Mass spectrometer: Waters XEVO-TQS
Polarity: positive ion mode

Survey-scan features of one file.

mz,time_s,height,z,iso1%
253.812,488,5.7e7,-,-
254.197,488,5.5e7,-,-
254.132,488,5.5e7,-,-
251.443,488,5.4e7,-,-
254.261,488,5.4e7,-,-
253.684,488,5.1e7,-,-
252.404,488,4.5e7,-,-
253.556,488,4.4e7,-,-
254.325,488,4.3e7,-,-
253.492,488,3.5e7,-,-
627.849,488,3.2e7,-,-
278.785,490,5.6e7,-,-
805.374,490,4.1e7,-,-
761.457,490,3.3e7,-,-
279.041,492,7.4e7,-,-
278.977,492,7.3e7,-,-
279.105,492,7.0e7,-,-
279.169,492,7.0e7,-,-
279.233,492,6.6e7,-,-
278.913,492,6.4e7,-,-
279.297,492,6.4e7,-,-
278.849,492,5.9e7,-,-
278.721,492,5.5e7,-,-
279.361,492,5.1e7,-,-
278.657,492,4.8e7,-,-
278.593,492,4.5e7,-,-
279.425,492,3.6e7,-,-
673.047,492,2.9e7,-,-
629.066,492,2.7e7,-,-
655.570,495,6.3e7,-,-
655.698,495,5.4e7,-,-
717.349,495,3.3e7,-,-
573.239,495,3.0e7,-,-
655.506,497,6.4e7,-,-
655.762,497,6.1e7,-,-
849.546,497,3.9e7,-,-
847.882,497,3.9e7,-,-
717.220,497,3.7e7,-,-
715.812,497,3.7e7,-,-
805.566,497,3.3e7,-,-
